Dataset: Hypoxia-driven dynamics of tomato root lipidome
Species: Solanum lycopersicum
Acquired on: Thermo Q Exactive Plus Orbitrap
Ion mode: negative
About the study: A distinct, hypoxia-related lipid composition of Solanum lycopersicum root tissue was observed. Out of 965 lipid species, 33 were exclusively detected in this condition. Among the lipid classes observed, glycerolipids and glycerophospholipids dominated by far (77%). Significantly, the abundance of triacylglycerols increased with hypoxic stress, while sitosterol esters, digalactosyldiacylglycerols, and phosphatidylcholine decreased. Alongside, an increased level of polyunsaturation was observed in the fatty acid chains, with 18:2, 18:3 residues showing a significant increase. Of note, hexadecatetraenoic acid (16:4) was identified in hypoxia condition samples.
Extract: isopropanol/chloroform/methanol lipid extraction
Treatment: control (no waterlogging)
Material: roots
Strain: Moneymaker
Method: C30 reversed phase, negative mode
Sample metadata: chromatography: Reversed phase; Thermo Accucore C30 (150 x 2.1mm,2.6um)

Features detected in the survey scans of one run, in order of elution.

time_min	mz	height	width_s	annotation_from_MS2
17.60	212.9104	1.6e6	77
17.76	132.9222	4.8e6	15
17.76	100.9322	3.6e6	64
17.76	116.9196	1.8e6	84
17.76	768.5554	1.1e6	10	PE 38:3, C43H80NO8P [M-H]-
17.76	117.9350	1.0e6	21
17.76	118.9229	6.6e5	63
17.87	113.9249	6.3e5	13
17.95	832.6079	7.8e5	11
18.03	132.9222	4.2e6	24
18.03	100.9322	3.1e6	10
18.14	158.9745	1.5e7	117
18.14	258.9008	1.0e6	16
18.17	134.8934	1.1e6	15
18.17	937.5340	8.7e5	8
18.25	860.6473	1.2e6	18	C47H90NO12-
18.30	932.6755	1.8e6	11
18.30	840.5763	6.4e5	16	PS 40:3, C46H84NO10P [M-H]-
18.43	117.9350	1.1e6	27
18.46	132.9222	4.6e6	18
18.46	100.9322	3.4e6	27
18.46	113.9249	6.8e5	16
18.51	113.9876	6.2e5	16
18.51	828.5765	6.2e5	11	C45H84NO10P [M-H]-
18.62	858.6233	1.1e6	11	PC 38:2, C46H88NO8P [M+HCOO]-
18.76	132.9222	3.9e6	15
18.81	100.9322	3.7e6	18
18.84	132.9222	4.8e6	13
18.84	116.9196	1.8e6	47
18.84	117.9350	1.1e6	8
18.86	144.9223	8.9e6	241
18.86	145.9225	1.1e6	240
18.86	113.9249	7.6e5	26
18.89	651.5363	6.7e5	10
18.92	117.9350	1.1e6	10
18.94	258.9008	1.1e6	26
18.94	200.8583	6.0e5	26
19.03	134.8935	7.3e5	18
19.11	116.9197	1.3e6	5
19.11	842.6367	8.5e5	11	C47H88NO11-
19.13	100.9322	3.3e6	11
19.16	113.9249	6.2e5	21
19.24	770.5708	4.5e6	11
19.37	100.9322	3.5e6	26
19.40	132.9222	4.7e6	45
19.40	113.9249	6.6e5	10
19.40	133.9224	5.9e5	241
19.40	134.8934	5.8e5	32
19.43	117.9350	1.1e6	47
19.48	113.9249	7.5e5	18
19.56	766.5818	9.2e5	10
19.56	698.5945	9.1e5	10	C41H80NO7-
19.56	812.5718	6.4e5	10
19.64	112.9842	3.3e7	419
19.64	117.0180	8.2e5	6
19.64	176.9124	7.9e5	6
19.64	131.0337	7.2e5	6
19.64	173.0810	6.8e5	26
19.67	158.9744	1.6e7	127
19.67	842.5919	2.5e6	14	C46H86NO10P [M-H]-
19.99	113.9249	6.7e5	29
20.07	116.9196	1.5e6	10
20.15	796.5864	2.0e6	10	PE 40:3, C45H84NO8P [M-H]-
20.23	132.9222	4.4e6	37
20.23	212.9103	1.8e6	53
20.26	258.9008	1.0e6	35
20.26	134.8934	6.7e5	13
20.37	116.9198	1.2e6	8
20.39	784.5864	2.4e6	10	PE 39:2, C44H84NO8P [M-H]-
20.47	682.5994	2.6e6	8
20.47	750.5867	1.9e6	8
20.50	796.5767	1.3e6	11
20.53	888.6784	1.4e6	18	C49H94NO12-
20.56	134.8934	5.8e5	24
20.64	158.9744	1.8e7	26
20.64	115.9194	1.5e7	241
20.64	116.9272	9.3e6	241
20.64	132.9222	4.9e6	21
20.64	100.9322	3.8e6	71
20.64	159.9746	2.0e6	243
20.64	116.9196	1.7e6	32
20.64	117.9350	1.2e6	8
20.64	117.9273	1.1e6	192
20.64	156.9800	9.2e5	241
20.64	113.9249	7.2e5	40
20.80	856.6075	1.2e6	13	PS 41:2, C47H88NO10P [M-H]-
20.80	113.9875	6.6e5	16
20.96	886.6544	2.1e6	11	PC 40:2, C48H92NO8P [M+HCOO]-
21.03	116.9197	1.0e6	6
21.19	100.9322	3.7e6	32
21.19	113.9875	7.2e5	24
21.19	258.9008	5.9e5	26
21.22	132.9222	4.9e6	29
21.22	116.9196	1.6e6	18
21.22	902.6941	6.0e5	13	C50H96NO12-
21.25	113.9249	6.7e5	21
21.28	810.6017	1.0e6	11	PE 41:3, C46H86NO8P [M-H]-
21.33	116.9197	1.4e6	10
21.38	158.9744	1.7e7	33
21.38	117.9350	1.1e6	18
21.41	113.9875	6.9e5	13
21.44	870.6679	1.1e6	10	C49H92NO11-
21.54	798.6020	6.9e6	10	PE 40:2, C45H86NO8P [M-H]-
21.61	116.9197	1.0e6	6
21.66	696.6151	1.3e6	8
21.66	810.5926	6.8e5	8
21.69	764.6025	9.9e5	8
21.74	132.9222	4.3e6	33
21.74	116.9196	1.5e6	21
21.77	113.9876	7.0e5	124
21.77	258.9008	6.1e5	23
21.80	116.9197	1.4e6	6
21.82	158.9744	1.4e7	37
21.82	113.9249	6.0e5	27
21.85	117.9350	1.0e6	34
21.93	870.6232	1.3e6	13	C48H90NO10P [M-H]-
21.93	840.6029	7.4e5	11
21.96	726.6258	1.3e6	8	C43H84NO7-
21.96	794.6131	8.3e5	10
22.04	900.6703	8.4e5	9	PC 41:2, C49H94NO8P [M+HCOO]-
22.28	812.6178	6.5e5	9	PE 41:2, C46H88NO8P [M-H]-
22.30	158.9745	1.3e7	6
22.41	824.6180	1.9e6	10	PE 42:3, C47H88NO8P [M-H]-
22.44	113.9249	5.7e5	8
22.46	117.9350	9.3e5	23
22.49	158.9745	1.4e7	29
22.65	812.6179	3.7e6	9	PE 41:2, C46H88NO8P [M-H]-
22.76	212.9104	1.6e6	27
22.76	117.9350	9.5e5	13
22.78	134.8934	1.1e6	11
22.78	258.9008	1.0e6	10
22.81	778.6181	1.6e6	10
22.81	824.6083	1.5e6	10
22.84	710.6308	3.7e6	10	C43H84NO6-
22.92	369.2184	1.8e6	524	C22H29N2O3-
22.92	339.2330	1.7e6	107
23.00	158.9745	1.5e7	18
23.00	116.9196	1.5e6	58
23.00	117.9350	1.0e6	15
23.00	113.9249	6.1e5	19
23.02	100.9322	3.2e6	11
23.05	112.9842	3.3e7	102
23.13	914.6861	1.5e6	11	PC 42:2, C50H96NO8P [M+HCOO]-
23.26	117.9273	1.0e6	19
23.26	220.8771	6.9e5	13
23.29	132.9222	4.6e6	19
23.29	100.9322	3.2e6	21
23.29	212.9104	1.7e6	19
23.29	134.8934	1.4e6	10
23.29	258.9008	1.3e6	11
23.29	117.9350	1.2e6	10
23.29	222.8778	1.0e6	13
23.29	219.8782	6.2e5	13
23.29	216.8792	6.1e5	13
23.29	113.9249	6.1e5	13
23.29	597.1889	5.6e5	11
23.32	200.8583	7.7e5	11
23.37	134.8935	7.0e5	8
23.60	857.6514	2.4e6	9
23.66	831.6362	8.0e5	8
23.72	826.6335	7.1e6	8	PE 42:2, C47H90NO8P [M-H]-
23.74	158.9745	7.4e6	8
23.77	132.9222	2.5e6	7
23.82	369.2185	1.9e6	29
23.82	339.2330	1.7e6	29
23.85	145.9225	7.4e5	24
23.87	100.9322	2.8e6	24
23.87	156.9800	6.8e5	26
23.87	113.9876	6.5e5	14
23.90	724.6467	9.5e5	8	C44H86NO6-
23.98	158.9745	1.3e7	23
23.98	115.9194	1.1e7	26
23.98	116.9272	7.3e6	24
23.98	144.9223	6.4e6	24
23.98	132.9222	3.7e6	21
23.98	159.9746	1.4e6	26
24.01	212.9104	1.5e6	21
24.01	116.9196	1.4e6	23
24.01	117.9350	9.4e5	24
24.06	113.9876	6.9e5	16
24.20	871.6672	1.0e6	8
24.25	857.6516	1.5e6	7
24.26	845.6517	6.1e5	9
24.44	158.9745	8.9e6	25
24.44	115.9194	7.6e6	24
24.44	116.9272	5.2e6	24
24.44	144.9223	4.0e6	24
24.44	132.9222	2.4e6	25
24.44	100.9322	1.8e6	24
24.44	159.9746	1.0e6	25
24.44	116.9196	9.2e5	24
24.44	212.9104	8.1e5	24
24.44	117.9350	6.7e5	23
24.55	840.6490	2.6e6	6	PE 43:2, C48H92NO8P [M-H]-
24.55	339.2330	1.8e6	25
24.76	859.6672	2.3e6	8
24.76	871.6672	6.0e5	15
24.89	113.9876	7.9e5	40
24.89	116.9195	7.5e5	20
24.95	149.9358	9.1e5	751
24.97	158.9745	7.5e6	20
24.97	115.9194	6.9e6	19
24.97	116.9272	4.8e6	19
24.97	144.9223	3.9e6	18
24.97	132.9222	2.2e6	20
24.97	100.9322	1.7e6	19
24.97	212.9104	1.2e6	16
24.97	226.9781	7.0e5	13
24.97	117.9350	6.2e5	15
25.03	159.9746	8.8e5	20
25.19	873.6828	7.1e5	6
25.20	854.6647	2.0e6	7	PE 44:2, C49H94NO8P [M-H]-
25.34	226.9782	6.5e5	21
25.74	134.8935	6.2e5	10
25.74	113.9876	6.1e5	8
25.88	248.9603	1.8e6	7
25.99	641.5881	6.7e5	8
26.04	113.9875	7.5e5	21
26.39	112.9842	3.5e7	101
26.47	248.9603	6.6e6	8
26.47	197.9625	6.5e5	8
26.50	551.1988	9.6e5	8
26.63	113.9875	7.0e5	8
26.88	112.9842	3.3e7	143
26.93	226.9781	1.1e6	52
27.04	248.9603	6.9e6	8
27.04	551.1988	8.9e5	10
27.04	197.9625	7.4e5	11
27.04	222.8778	6.9e5	49
27.12	941.7454	1.2e6	7
27.17	113.9875	6.8e5	7
27.47	955.7609	7.3e5	8
27.58	943.7609	6.1e5	6
27.66	955.7610	6.0e5	6
27.80	969.7769	1.1e6	6
27.96	969.7767	6.3e5	6
28.85	271.0161	1.1e6	611
28.88	158.9745	5.1e6	144
28.88	212.9103	2.0e6	11
28.88	597.1888	9.8e5	8
28.88	162.8924	6.6e5	10
28.88	116.9195	5.7e5	65
28.91	248.9603	2.1e7	31
28.91	551.1987	5.5e6	8
28.91	197.9625	3.7e6	8
28.91	222.8778	2.0e6	8
28.91	212.8491	1.7e6	8
28.91	220.8771	1.4e6	8
28.91	219.8782	1.3e6	8
28.91	216.8791	1.2e6	6
28.91	210.8484	1.2e6	8
28.91	206.8502	1.1e6	8
28.91	209.8493	1.1e6	10
28.91	180.9722	9.8e5	23
28.91	190.8876	9.5e5	8
28.91	208.8482	9.1e5	8
28.91	195.0244	8.3e5	26
28.91	154.9726	8.2e5	53
28.91	221.8784	8.2e5	6
28.91	224.8799	8.0e5	8
28.91	214.8510	7.9e5	8
28.91	290.8658	7.7e5	135
28.91	218.8775	7.2e5	8
28.91	280.8984	6.4e5	8
28.91	170.8323	6.4e5	8
28.91	196.8783	6.2e5	6
28.91	187.8880	5.9e5	8
28.91	165.8364	5.8e5	6
28.91	188.8871	5.6e5	8
28.91	184.8890	5.6e5	8
28.93	384.9354	5.9e5	91
29.23	113.9875	6.4e5	28
29.45	823.7916	1.5e6	6
29.45	415.2240	9.3e5	274
29.47	369.2184	1.0e7	478	C22H29N2O3-
29.58	144.9223	1.2e6	146
29.77	851.8227	3.4e6	6
29.99	113.9875	6.6e5	29
30.36	113.9875	6.7e5	18
30.47	340.2364	1.2e6	314
30.47	383.2593	1.1e6	309	C25H35O3-
30.47	113.9875	6.8e5	8
30.55	197.8073	5.4e6	100
30.55	195.8103	4.1e6	107
30.55	199.8043	2.5e6	107
30.69	113.9875	8.0e5	23
30.82	339.2330	4.6e6	405
30.88	275.8242	6.3e5	144
30.90	273.8273	6.9e5	141
31.04	113.9875	8.0e5	15
31.28	113.9875	8.5e5	16
31.50	226.9781	2.9e6	611
31.63	113.9875	8.9e5	16
31.79	113.9875	9.1e5	8
31.96	158.9744	2.4e6	193
31.96	113.9875	9.2e5	8
32.06	144.9223	1.0e6	37
32.17	113.9875	9.1e5	13
32.36	113.9875	9.3e5	19
32.66	144.9223	1.0e6	120
32.79	113.9875	9.6e5	44
33.77	437.2057	8.8e5	470
33.79	112.9842	4.4e7	408
33.90	113.9875	9.8e5	49
34.36	113.9875	9.9e5	31
34.60	158.9744	2.1e6	34
34.66	113.9875	1.0e6	6
34.68	144.9223	8.3e5	71
35.85	144.9223	7.9e5	15
36.01	113.9875	9.9e5	44
36.09	144.9223	8.0e5	21
36.20	116.9272	1.3e6	45
36.39	158.9744	1.9e6	94
36.44	113.9875	1.1e6	23
36.47	144.9223	7.5e5	45
36.90	113.9875	9.6e5	24
37.44	144.9223	7.7e5	41
37.87	113.9875	1.0e6	78
37.98	552.2021	5.6e5	365
38.03	158.9744	1.8e6	31
38.33	551.1987	2.0e6	366
38.33	231.9313	1.4e6	10
38.33	112.9877	8.3e5	6
38.33	112.9868	5.8e5	6
38.36	112.9842	4.5e7	167
38.36	235.9258	6.1e5	449
38.39	236.9299	1.0e6	49
38.39	234.9292	7.4e5	11
38.39	233.9303	7.1e5	57
38.39	230.9313	6.3e5	13
38.39	128.9583	5.7e5	11
38.41	100.9321	2.6e6	5
38.41	180.9722	2.0e6	8
38.41	316.9479	7.4e5	5
38.47	160.9173	1.1e6	14
38.47	100.9245	8.0e5	8
38.47	228.9054	5.8e5	8
38.49	132.9222	9.0e6	11
38.49	100.9322	7.0e6	32
38.49	116.9196	3.1e6	14
38.49	117.9273	2.9e6	27
38.49	117.9350	2.0e6	14
38.49	113.9249	1.4e6	11
38.49	101.9323	9.1e5	140
38.49	142.9278	8.5e5	30
38.49	117.9177	7.9e5	10
38.49	274.8958	7.9e5	11
38.49	118.9255	6.5e5	27
38.52	222.8777	2.3e6	14
38.52	219.8781	1.5e6	16
38.52	220.8770	1.5e6	16
38.52	216.8791	1.3e6	16
38.52	224.8798	1.0e6	16
38.52	221.8783	8.6e5	18
38.52	336.8556	8.4e5	13
38.52	218.8774	7.9e5	18
38.52	190.8876	7.6e5	16
38.52	187.8880	6.3e5	14
38.52	333.8559	6.1e5	13
38.52	334.8546	6.1e5	13
38.52	162.8924	5.7e5	27
38.55	134.8934	7.1e5	19
38.57	259.9006	8.0e5	34
38.65	116.9197	2.5e6	8
38.68	149.9357	2.1e6	90
38.68	146.9221	7.3e5	38
38.73	117.9350	1.1e6	50
39.16	117.9177	6.1e5	19
39.31	146.9221	6.1e5	24
39.33	100.9322	4.6e6	27
39.33	187.0968	1.8e6	6
39.33	173.0810	1.2e6	6
39.33	159.0652	9.3e5	6
39.44	116.9197	2.0e6	12
39.49	142.9278	7.7e5	43
39.68	100.9322	4.3e6	12
39.68	117.9350	8.7e5	20
39.68	146.9221	5.9e5	32
39.75	134.8934	6.4e5	14
39.80	117.9352	6.7e5	7
39.83	142.9278	7.4e5	28
39.87	113.9249	9.8e5	35
39.99	117.9177	5.7e5	21
40.06	117.9273	1.2e6	11
40.17	100.9322	4.1e6	22
40.23	117.9350	7.2e5	9
40.24	173.0811	7.7e5	6
40.31	117.9350	7.2e5	23
40.36	100.9322	4.1e6	13
40.54	134.8934	6.1e5	29
40.66	116.9196	2.0e6	6
40.68	134.8934	5.8e5	13
40.72	100.9322	3.8e6	15
40.79	132.9222	5.7e6	34
40.82	187.0968	1.3e6	5
40.82	173.0810	8.5e5	5
40.82	159.0652	6.6e5	5
40.82	131.0338	6.3e5	5
40.91	117.9350	6.7e5	5
